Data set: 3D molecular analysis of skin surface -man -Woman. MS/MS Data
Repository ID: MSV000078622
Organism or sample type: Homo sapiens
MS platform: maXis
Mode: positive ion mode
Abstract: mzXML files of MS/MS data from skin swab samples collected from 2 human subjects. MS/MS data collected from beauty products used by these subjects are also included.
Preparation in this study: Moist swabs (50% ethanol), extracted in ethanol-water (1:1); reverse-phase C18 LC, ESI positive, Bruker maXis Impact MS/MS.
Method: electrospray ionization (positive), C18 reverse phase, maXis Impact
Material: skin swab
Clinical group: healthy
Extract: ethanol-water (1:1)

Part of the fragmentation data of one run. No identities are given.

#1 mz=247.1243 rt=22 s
118.088 100
161.979 40
155.031 32
229.128 30
175.082 30
75.029 28
140.912 27
186.080 26
201.042 26
155.004 25
160.137 25
187.105 25
132.101 24
199.013 24
99.986 24
216.132 23
245.103 23
201.127 21
196.899 20
116.067 20
129.065 19
245.134 19
138.089 18
200.067 17
174.033 16
204.030 16
119.092 15
205.032 14
136.932 14
211.135 14
230.104 14
227.096 13
106.987 7
200.039 7
118.136 5

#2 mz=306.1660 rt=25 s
147.077 100
132.103 91
219.131 75
288.152 73
289.154 67
220.138 54
123.980 46
260.171 46
304.146 45
102.058 43
135.075 43
229.127 43
175.074 40
118.084 38
120.060 38
233.075 38
108.048 37
138.029 37
164.080 35
187.119 35
267.912 34
101.069 33
270.096 33
151.028 32
266.945 32
205.078 32
244.966 32
170.988 30
171.121 30
270.158 30
176.079 29
175.140 28
258.050 28
228.965 27
195.010 27
268.046 25

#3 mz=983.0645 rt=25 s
922.004 100
627.991 39
561.800 37
290.930 36
677.567 35
707.648 32
166.090 31
934.140 30
262.884 29
441.310 28
284.064 27
436.748 27
790.006 26
921.652 25
452.060 24
922.992 24
455.965 23
543.054 23
313.060 22
436.158 22
475.831 20
846.503 20
908.378 20
927.740 20
269.099 18
678.686 18
818.825 17
714.622 16
877.734 16
943.989 15
824.552 11
924.451 11
822.280 10
561.942 9
615.368 8
292.038 4

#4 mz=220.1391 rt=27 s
202.997 100
176.122 92
201.126 86
173.127 84
89.096 82
161.025 82
119.068 81
132.100 79
157.075 77
95.059 73
136.007 73
181.056 69
218.104 69
165.055 68
196.988 68
110.969 65
139.024 65
128.986 58
214.127 58
218.141 53
159.071 52
192.042 47
120.978 44
207.031 44
218.202 34
166.942 29
218.235 10

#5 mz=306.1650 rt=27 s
175.074 100
147.076 84
219.133 66
132.102 61
288.156 35
129.065 34
220.136 25
258.136 23
127.958 22
177.078 22
201.129 22
242.165 21
139.055 20
176.077 20
197.080 20
153.006 20
284.124 20
157.095 20
133.105 19
145.103 19
289.181 19
171.110 18
184.104 18
199.033 18
214.130 18
157.062 18
173.123 18
137.921 18
182.084 18
99.060 17
183.117 17
270.147 17
102.056 16
146.044 16
148.079 16
175.143 16

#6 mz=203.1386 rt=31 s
162.072 100
187.958 67
114.054 60
200.932 59
183.100 58
123.042 57
168.915 55
187.091 55
141.944 52
203.138 48
145.924 46
123.119 45
162.965 44
147.001 42
185.126 42
141.970 41
186.083 37
157.129 33
149.993 31
154.979 31
139.111 30
165.001 26
161.048 10
201.138 9

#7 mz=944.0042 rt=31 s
156.074 100
900.101 82
279.144 74
616.104 74
765.404 74
817.464 70
350.132 68
281.130 59
727.892 58
612.818 56
766.787 53
816.036 53
881.788 53
831.108 52
827.829 50
843.766 50
696.732 48
520.808 44
509.013 41
905.788 36
846.230 18

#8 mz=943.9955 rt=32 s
943.987 100
156.079 67
439.831 32
549.813 32
213.783 32
657.892 29
411.900 28
682.107 28
328.139 24
654.680 24
790.885 24
139.116 22
590.898 17
611.760 17
630.057 17
677.836 16
659.358 14
769.722 9
91.112 4
305.358 4

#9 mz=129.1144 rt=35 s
127.077 100
110.062 84
113.964 65

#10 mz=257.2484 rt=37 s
196.974 100
209.052 73
191.048 55
149.129 50
239.912 42

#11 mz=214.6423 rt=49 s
192.122 100
168.974 92
213.001 92
155.964 87
105.067 77
174.995 77
151.040 71
80.014 66
193.997 66
128.891 57
188.138 56
196.129 56

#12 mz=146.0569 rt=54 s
110.076 100
128.952 94
144.115 89
129.061 81
110.009 62
110.976 51
130.160 17

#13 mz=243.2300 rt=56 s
183.098 100
139.085 33
103.082 31
149.132 30
181.081 28
223.003 26
207.137 24
171.978 24
169.176 21
225.829 17
225.076 17

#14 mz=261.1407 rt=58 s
132.105 100
130.046 43
186.914 38
204.952 38
208.133 36
103.954 34
245.097 34
133.105 31
244.123 29

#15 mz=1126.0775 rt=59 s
188.071 100
205.097 90
922.019 68
188.113 44
206.096 39
238.023 39
856.788 39
636.874 36
210.136 34
864.501 33
994.573 33
159.091 32
565.954 31
740.835 31
923.010 30
355.219 28
494.105 27
409.178 26
943.995 24
909.440 22
1107.337 22
1011.261 21
1021.870 21
997.971 20
729.746 18
189.067 17
200.219 17
924.100 15
937.043 15
190.032 12
191.814 11
313.796 5
436.180 4
693.306 4
710.998 4

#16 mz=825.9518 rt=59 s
825.956 100
664.930 60
552.916 48
774.549 43
243.048 41
696.554 41
492.898 40
227.078 38
545.924 37
770.600 37
205.098 36
277.120 36
699.472 32
715.500 30
821.988 28
683.074 27
712.559 27
605.020 26
629.818 22
604.785 18
360.856 6
292.988 5

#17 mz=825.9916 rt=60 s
439.238 100
825.983 89
590.898 60
785.354 60
685.088 58
581.104 55
459.964 54
478.556 54
701.979 54
703.066 52
163.059 51
598.824 51
614.253 49
652.696 48
762.017 48
698.898 34
519.841 31
262.977 26
395.804 9

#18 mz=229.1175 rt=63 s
206.986 100
183.111 97
184.090 88
144.966 85
127.083 80
189.958 76
229.118 73
171.115 69
111.056 68
169.964 68
207.037 68
227.089 63
138.096 61
116.066 59
204.981 59
113.962 51
212.079 49
208.144 17

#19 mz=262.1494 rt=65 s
244.119 100
123.015 47
132.106 38
188.070 35
98.983 33
125.097 33
198.082 30
132.158 30
242.924 30
102.058 29
206.957 29
205.026 26
218.991 26
243.237 26
242.025 24
241.066 23
96.094 21
107.063 21
207.057 14
217.920 4

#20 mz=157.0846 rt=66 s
157.084 100
110.070 59
141.094 40
139.066 38
115.055 37
95.973 35
155.103 35
141.956 33
128.950 30
129.072 30
116.982 23

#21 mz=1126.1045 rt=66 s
188.071 100
205.100 49
921.992 47
189.070 37
200.239 31
146.063 30
891.299 26
144.081 24
167.101 23
677.965 22
920.093 22
945.248 22
207.051 22
205.072 21
961.026 21
943.981 20
95.919 17
327.101 17
974.696 17
986.036 17
204.989 16
809.778 16
840.509 16
446.946 15
579.015 15
341.940 15
922.009 13
969.062 13
1086.948 13
784.489 13
1007.246 12
1007.871 12
992.577 12
238.961 11
635.950 11
789.995 9

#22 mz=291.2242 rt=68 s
160.132 100
133.891 56
228.971 52
140.110 48
107.070 47
159.111 47
160.084 46
230.887 43
161.137 42
250.176 42
157.100 40
285.057 39
155.865 37
273.218 37
203.976 32
160.911 28
279.088 18
184.087 15

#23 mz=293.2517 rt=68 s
160.134 100
161.136 42
235.057 40
186.936 36
167.125 36
105.075 32
142.118 30
178.012 30
183.098 29
140.105 28
160.969 27
197.027 27
237.115 26
158.121 24
251.093 23
167.148 21
291.229 21
144.038 16
234.277 8

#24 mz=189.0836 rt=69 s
170.060 100
144.081 69
125.989 66
172.069 61
189.081 58
125.951 57
129.953 57
155.081 57
91.053 55
141.094 55
142.061 53
146.059 51
110.974 49
118.065 49
187.186 49
121.967 42
129.079 42
160.072 41
143.070 33
145.043 25
137.044 22

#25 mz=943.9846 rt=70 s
943.990 100
528.905 28
817.549 27
393.878 26
711.926 26
798.008 24
740.834 23
500.967 22
548.600 22
405.078 21
345.245 18
733.357 18
795.968 18
786.335 16
794.896 14
830.213 14
325.911 11
874.152 11
155.205 4
436.103 4
599.988 3

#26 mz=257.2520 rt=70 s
105.002 100
181.120 85
135.918 78
167.143 73
255.235 73
121.096 72
115.087 62
110.059 58
197.125 58
223.103 52
189.067 48
211.936 47
195.174 20
238.223 20

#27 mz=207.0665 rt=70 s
188.068 100
146.059 90
189.071 33
205.094 32
143.075 25
191.073 25
155.066 23
130.066 23
117.054 20
118.060 20
170.063 19
123.146 19
144.081 19
132.081 18
169.982 18
184.858 17
186.838 17
128.984 16
115.052 16
177.998 15
104.904 13
189.955 13
163.021 12
131.069 11
148.115 11

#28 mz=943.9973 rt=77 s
943.991 100
156.081 25
755.876 25
775.923 25
761.385 19
381.807 19
750.797 16
275.922 15
181.086 14
667.138 14
839.050 14
742.076 14
557.041 11
840.186 11
460.933 9
714.664 9
829.990 9
577.043 8
495.176 4
858.583 4
755.953 2

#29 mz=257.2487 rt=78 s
257.247 100
165.170 53
219.772 49
237.210 45
199.991 44
172.984 40
119.081 36
237.020 36
239.120 36
220.776 30
165.188 15

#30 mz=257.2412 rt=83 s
237.032 100
239.142 100
159.021 93
179.105 89
197.072 89
187.116 87
219.209 87
241.147 85
139.108 80
223.050 70
214.981 67
237.919 63
237.011 59
136.957 26
195.895 24
160.099 13

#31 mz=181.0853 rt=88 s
181.085 100
141.958 60
174.028 47
163.975 34
139.995 32
140.955 31
137.062 28
140.044 26
139.967 25
161.098 25
148.040 12
92.081 6

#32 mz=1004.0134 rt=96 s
943.991 100
945.018 56
944.960 42
727.339 35
427.917 30
947.213 26
501.119 24
746.897 24
749.058 24
828.912 23
948.732 23
789.995 22
824.786 22
261.205 21
949.413 21
195.099 20
640.802 18
665.946 16
638.035 14
935.058 14
946.803 14
944.177 12
950.640 12
672.628 12

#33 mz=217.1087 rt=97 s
217.105 100
188.062 38
159.098 32
211.945 32
201.005 32
174.990 29
170.980 24
176.933 18
199.173 18
180.977 18
212.908 12

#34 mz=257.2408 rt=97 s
239.161 100
238.174 66
112.083 56
219.094 56
241.042 54
171.183 48
218.114 48
171.141 45
134.925 41
243.234 41
219.014 36
241.108 31
172.992 15
149.082 5

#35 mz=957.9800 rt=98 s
433.393 100
632.922 82
797.985 71
776.838 69
181.084 67
938.560 62
804.920 61
866.760 61
794.683 57
802.990 56
801.040 52
895.825 51
846.925 46
578.856 44
809.880 44
871.518 44
735.514 43
757.699 36
852.976 20
867.668 16

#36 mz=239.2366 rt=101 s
162.932 100
131.005 96
198.971 91
170.972 89
182.076 87
177.047 81
126.960 72
181.081 72
221.054 70
237.072 66
218.982 57
92.060 43

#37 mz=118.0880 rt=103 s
118.084 100
100.111 34
99.948 30

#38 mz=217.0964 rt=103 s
144.081 100
183.104 95
148.093 37
201.014 37
150.059 37
215.087 35
139.076 34
200.132 34
126.080 31
143.995 31
145.083 30
182.084 30
190.106 30
211.065 30
102.086 30
189.160 30
138.993 24
197.050 23

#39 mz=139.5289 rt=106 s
120.043 100
119.020 91
121.046 81
98.971 80
82.983 67
97.958 58
137.989 56
110.007 50
98.953 27

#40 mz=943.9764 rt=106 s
203.050 100
434.903 91
445.109 91
223.092 89
664.042 87
852.488 85
842.593 80
345.337 72
656.897 70
915.632 70
466.143 67
605.945 67
655.047 67
815.048 65
469.108 57
586.943 54
428.881 50
699.840 50
596.975 43
628.544 39
603.513 26
876.991 20
136.039 13
560.306 13
